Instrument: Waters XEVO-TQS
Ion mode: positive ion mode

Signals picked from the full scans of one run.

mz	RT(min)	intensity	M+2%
346.406	16.61	4.0e6	-
364.267	16.61	3.8e6	-
154.798	16.61	3.2e6	-
122.403	16.61	3.1e6	-
364.011	16.61	2.8e6	-
158.255	16.67	4.4e6	-
184.952	16.67	4.1e6	-
184.184	16.67	4.0e6	-
138.728	16.67	3.8e6	-
360.938	16.67	3.8e6	-
408.181	16.67	3.6e6	-
154.670	16.67	3.2e6	-
304.732	16.67	3.2e6	-
149.228	16.67	2.9e6	-
359.082	16.67	2.9e6	-
407.925	16.67	2.6e6	-
431.866	16.67	2.2e6	-
118.049	16.72	4.5e6	-
139.497	16.72	3.4e6	-
354.344	16.72	3.2e6	-
145.323	16.72	3.1e6	-
141.930	16.72	3.1e6	-
154.926	16.72	3.0e6	-
183.800	16.72	2.9e6	-
353.960	16.77	3.4e6	-
162.801	16.77	3.3e6	-
166.706	16.77	3.1e6	-
138.664	16.77	3.0e6	-
207.232	16.77	2.6e6	-
131.622	16.83	4.0e6	-
198.653	16.83	4.0e6	-
336.676	16.83	3.5e6	-
165.298	16.83	3.3e6	-
228.102	16.83	3.0e6	-
282.966	16.83	2.9e6	-
337.444	16.83	2.6e6	-
337.060	16.88	6.7e6	-
157.679	16.88	3.3e6	-
354.024	16.88	3.2e6	-
337.764	16.88	3.1e6	-
202.046	16.88	3.0e6	-
224.197	16.88	3.0e6	-
147.051	16.88	2.9e6	-
180.599	16.88	2.3e6	-
361.322	16.93	3.6e6	-
141.738	16.93	2.9e6	-
154.094	16.93	2.8e6	-
125.924	16.93	2.7e6	-
109.918	16.93	2.6e6	-
337.828	16.98	4.8e6	-
228.166	16.98	4.8e6	-
144.555	16.98	4.2e6	-
183.864	16.98	3.7e6	-
164.850	16.98	3.2e6	-
183.736	16.98	3.2e6	-
142.186	16.98	2.9e6	-
192.059	16.98	2.8e6	-
354.280	16.98	2.5e6	-
274.900	16.98	2.4e6	-
338.597	17.04	4.4e6	-
166.386	17.04	3.5e6	-
190.970	17.04	3.4e6	-
150.829	17.04	3.4e6	-
147.115	17.04	2.8e6	-
274.964	17.09	3.4e6	-
148.908	17.09	3.3e6	-
361.450	17.09	3.1e6	-
171.252	17.09	3.1e6	-
361.258	17.09	3.1e6	-
276.052	17.09	2.8e6	-
183.992	17.14	3.7e6	-
199.357	17.14	3.4e6	-
210.881	17.14	3.1e6	-
151.149	17.14	2.8e6	-
181.687	17.19	4.3e6	-
170.868	17.19	3.7e6	-
149.164	17.19	2.8e6	-
228.038	17.19	2.6e6	-
224.005	17.25	3.9e6	-
149.036	17.25	3.9e6	-
163.249	17.25	3.5e6	-
148.780	17.25	3.0e6	-
168.307	17.25	3.0e6	-
152.877	17.25	2.8e6	-
178.998	17.25	2.8e6	-
142.122	17.30	4.7e6	-
125.988	17.30	3.7e6	-
153.070	17.30	3.6e6	-
208.960	17.30	3.1e6	-
162.801	17.30	3.1e6	-
171.188	17.30	3.0e6	-
157.615	17.30	2.9e6	-
195.196	17.35	3.8e6	-
147.179	17.35	3.4e6	-
141.802	17.35	3.2e6	-
205.247	17.35	3.2e6	-
252.045	17.35	3.1e6	-
164.658	17.35	3.0e6	-
209.216	17.35	3.0e6	-
339.301	17.35	2.9e6	-
